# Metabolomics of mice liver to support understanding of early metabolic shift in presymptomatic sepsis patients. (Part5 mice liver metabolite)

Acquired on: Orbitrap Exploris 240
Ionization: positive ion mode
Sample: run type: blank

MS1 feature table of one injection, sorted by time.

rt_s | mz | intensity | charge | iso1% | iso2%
4 | 200.201 | 1.9e4 | - | - | -
4 | 298.878 | 3.0e4 | - | - | -
4 | 243.088 | 2.7e4 | - | - | -
5 | 230.890 | 3.0e4 | - | - | -
6 | 101.060 | 2.6e4 | - | - | -
6 | 281.247 | 2.0e4 | - | - | -
6 | 133.086 | 2.7e4 | - | - | -
7 | 336.931 | 2.8e4 | - | - | -
8 | 242.929 | 2.8e4 | - | - | -
9 | 101.107 | 3.0e4 | - | - | -
9 | 447.836 | 2.3e4 | - | - | -
9 | 132.066 | 1.9e4 | - | - | -
10 | 114.066 | 1.0e5 | - | - | -
10 | 171.033 | 2.8e4 | - | - | -
10 | 271.909 | 2.8e4 | - | - | -
10 | 81.053 | 2.0e4 | - | - | -
10 | 158.154 | 2.0e4 | - | - | -
10 | 146.060 | 1.9e4 | - | - | -
11 | 173.029 | 2.6e5 | - | - | -
11 | 446.853 | 5.7e4 | - | - | -
11 | 415.846 | 5.6e4 | - | - | -
11 | 216.086 | 3.1e4 | - | - | -
11 | 384.828 | 2.2e4 | - | - | -
11 | 201.123 | 1.9e4 | - | - | -
12 | 80.049 | 3.6e5 | - | - | -
12 | 73.028 | 2.8e4 | - | - | -
12 | 271.883 | 2.3e4 | - | - | -
12 | 175.026 | 2.2e4 | - | - | -
12 | 220.118 | 2.2e4 | - | - | -
12 | 376.820 | 1.9e4 | - | - | -
13 | 476.816 | 4.6e4 | - | - | -
13 | 401.866 | 3.3e4 | - | - | -
13 | 402.865 | 2.6e4 | - | - | -
13 | 485.830 | 2.4e4 | - | - | -
13 | 99.044 | 2.3e4 | - | - | -
13 | 136.076 | 2.3e4 | - | - | -
13 | 97.040 | 2.2e4 | - | - | -
14 | 417.840 | 1.7e5 | 1 | 18 | -
14 | 403.860 | 8.7e4 | 1 | 19 | -
14 | 172.033 | 2.7e4 | - | - | -
14 | 678.291 | 2.4e4 | - | - | -
14 | 158.017 | 7.6e4 | - | - | -
14 | 160.013 | 5.8e4 | - | - | -
14 | 499.828 | 3.4e4 | - | - | -
14 | 450.846 | 3.0e4 | - | - | -
14 | 416.844 | 2.7e4 | - | - | -
14 | 435.814 | 2.7e4 | - | - | -
14 | 141.003 | 2.1e4 | - | - | -
14 | 169.097 | 2.0e4 | - | - | -
15 | 429.824 | 1.2e5 | - | - | -
15 | 157.018 | 8.9e4 | - | - | -
15 | 175.096 | 2.0e4 | - | - | -
16 | 485.811 | 8.2e4 | - | - | -
16 | 430.823 | 7.7e4 | - | - | -
16 | 467.802 | 6.2e4 | - | - | -
16 | 481.818 | 4.9e4 | - | - | -
16 | 448.846 | 3.3e4 | - | - | -
16 | 466.819 | 2.4e4 | - | - | -
16 | 265.253 | 1.9e4 | - | - | -
16 | 164.984 | 7.3e4 | - | - | -
16 | 488.158 | 2.1e4 | - | - | -
17 | 98.980 | 1.1e5 | - | - | -
17 | 100.932 | 4.3e4 | - | - | -
17 | 296.899 | 3.3e4 | - | - | -
17 | 243.195 | 3.0e4 | - | - | -
17 | 253.216 | 2.1e4 | - | - | -
17 | 115.039 | 2.0e4 | - | - | -
18 | 104.963 | 3.5e5 | - | - | -
18 | 96.982 | 2.4e5 | - | - | -
18 | 88.968 | 1.7e5 | - | - | -
18 | 418.811 | 1.2e5 | 1 | 24 | -
18 | 130.963 | 1.1e5 | - | - | -
18 | 258.901 | 9.2e4 | - | - | -
18 | 118.979 | 8.2e4 | - | - | -
18 | 281.912 | 6.2e4 | - | - | -
18 | 278.889 | 6.1e4 | - | - | -
18 | 145.953 | 4.9e4 | - | - | -
18 | 205.988 | 4.9e4 | - | - | -
18 | 149.972 | 4.9e4 | - | - | -
18 | 122.974 | 4.3e4 | - | - | -
18 | 401.802 | 3.7e4 | - | - | -
18 | 136.990 | 3.6e4 | - | - | -
18 | 177.993 | 3.4e4 | - | - | -
18 | 131.950 | 3.1e4 | - | - | -
18 | 378.813 | 2.8e4 | - | - | -
18 | 146.974 | 2.6e4 | - | - | -
18 | 151.985 | 2.4e4 | - | - | -
18 | 129.139 | 2.3e4 | - | - | -
18 | 121.990 | 2.1e4 | - | - | -
18 | 495.741 | 2.1e4 | - | - | -
18 | 189.978 | 2.1e4 | - | - | -
18 | 211.108 | 2.0e4 | - | - | -
18 | 280.928 | 2.0e4 | - | - | -
18 | 191.972 | 4.3e5 | - | - | -
18 | 264.873 | 4.2e5 | 1 | 5 | 8
18 | 263.889 | 3.7e5 | 1 | 5 | 17
18 | 81.954 | 2.3e5 | - | - | -
18 | 282.883 | 1.4e5 | - | - | -
18 | 115.963 | 1.3e5 | - | - | -
18 | 97.966 | 1.0e5 | - | - | -
18 | 121.954 | 9.1e4 | - | - | -
18 | 103.979 | 9.0e4 | - | - | -
18 | 173.961 | 7.7e4 | - | - | -
18 | 246.862 | 7.7e4 | - | - | -
18 | 159.982 | 6.8e4 | - | - | -
18 | 262.878 | 6.1e4 | - | - | -
18 | 148.973 | 5.2e4 | - | - | -
18 | 145.967 | 5.2e4 | - | - | -
18 | 144.983 | 5.1e4 | - | - | -
18 | 261.893 | 5.1e4 | - | - | -
18 | 295.891 | 4.9e4 | - | - | -
18 | 99.964 | 4.3e4 | - | - | -
18 | 192.972 | 4.3e4 | - | - | -
18 | 149.985 | 4.1e4 | - | - | -
18 | 133.959 | 4.0e4 | - | - | -
18 | 116.962 | 3.9e4 | - | - | -
18 | 422.804 | 3.3e4 | - | - | -
18 | 190.988 | 3.2e4 | - | - | -
18 | 127.956 | 3.0e4 | - | - | -
18 | 81.070 | 2.5e4 | - | - | -
18 | 294.957 | 2.5e4 | - | - | -
18 | 158.974 | 2.4e4 | - | - | -
18 | 151.969 | 2.3e4 | - | - | -
18 | 163.964 | 2.3e4 | - | - | -
18 | 364.834 | 2.3e4 | - | - | -
18 | 111.982 | 2.2e4 | - | - | -
18 | 174.028 | 2.2e4 | - | - | -
18 | 678.338 | 2.1e4 | - | - | -
18 | 290.926 | 2.1e4 | - | - | -
18 | 260.878 | 2.1e4 | - | - | -
18 | 467.746 | 2.1e4 | - | - | -
18 | 284.884 | 2.0e4 | - | - | -
18 | 267.885 | 1.9e4 | - | - | -
18 | 386.821 | 1.9e4 | - | - | -
19 | 161.010 | 5.8e4 | - | - | -
19 | 139.965 | 4.1e4 | - | - | -
19 | 283.900 | 2.8e4 | - | - | -
19 | 280.888 | 2.5e4 | - | - | -
19 | 277.881 | 2.3e4 | - | - | -
19 | 77.965 | 2.1e4 | - | - | -
19 | 582.658 | 1.9e4 | - | - | -
20 | 400.800 | 2.1e5 | - | - | -
20 | 470.812 | 5.4e4 | - | - | -
20 | 167.972 | 2.7e4 | - | - | -
20 | 678.793 | 2.1e4 | - | - | -
21 | 148.977 | 2.1e5 | - | - | -
21 | 399.804 | 3.6e4 | - | - | -
22 | 170.081 | 4.2e4 | - | - | -
22 | 420.810 | 2.9e4 | - | - | -
24 | 660.308 | 3.2e4 | - | - | -
24 | 402.799 | 2.6e4 | - | - | -
25 | 416.816 | 3.0e4 | - | - | -
25 | 161.096 | 2.4e4 | - | - | -
25 | 277.201 | 2.3e4 | - | - | -
26 | 114.066 | 9.1e4 | - | - | -
26 | 257.917 | 3.7e4 | - | - | -
26 | 102.972 | 2.2e4 | - | - | -
26 | 267.896 | 2.5e4 | - | - | -
29 | 398.805 | 4.7e4 | - | - | -
29 | 150.055 | 2.8e4 | - | - | -
31 | 114.066 | 9.1e4 | - | - | -
31 | 158.029 | 7.2e4 | - | - | -
33 | 98.060 | 2.3e4 | - | - | -
34 | 102.972 | 3.0e4 | - | - | -
35 | 118.966 | 1.6e5 | - | - | -
35 | 460.830 | 6.6e4 | - | - | -
35 | 461.830 | 4.1e4 | - | - | -
35 | 171.996 | 1.9e4 | - | - | -
36 | 505.831 | 4.9e4 | - | - | -
37 | 170.997 | 2.3e4 | - | - | -
37 | 462.825 | 2.6e5 | 1 | 19 | 15
37 | 478.840 | 2.6e4 | - | - | -
37 | 119.086 | 2.4e4 | - | - | -
38 | 172.992 | 1.8e5 | - | - | -
38 | 479.853 | 3.0e4 | - | - | -
38 | 445.798 | 2.7e4 | - | - | -
39 | 463.809 | 5.9e4 | - | - | -
40 | 480.836 | 1.1e5 | 1 | 13 | -
40 | 103.050 | 2.1e4 | - | - | -
41 | 114.066 | 8.9e4 | - | - | -
44 | 472.731 | 1.9e4 | - | - | -
45 | 154.982 | 4.1e4 | - | - | -
45 | 439.785 | 2.4e4 | - | - | -
54 | 381.800 | 4.3e4 | - | - | -
54 | 166.050 | 4.0e4 | - | - | -
55 | 129.139 | 5.5e4 | - | - | -
57 | 484.828 | 1.1e5 | - | - | -
57 | 294.908 | 3.1e4 | - | - | -
57 | 330.337 | 2.4e4 | - | - | -
58 | 488.822 | 3.8e4 | - | - | -
59 | 482.836 | 5.4e4 | - | - | -
59 | 104.951 | 2.1e4 | - | - | -
59 | 124.039 | 2.2e4 | - | - | -
60 | 130.965 | 1.2e5 | - | - | -
60 | 116.986 | 7.0e4 | - | - | -
60 | 138.981 | 2.5e4 | - | - | -
60 | 92.996 | 2.3e4 | - | - | -
61 | 248.901 | 1.9e5 | - | - | -
61 | 102.970 | 1.2e5 | - | - | -
61 | 137.970 | 9.8e4 | - | - | -
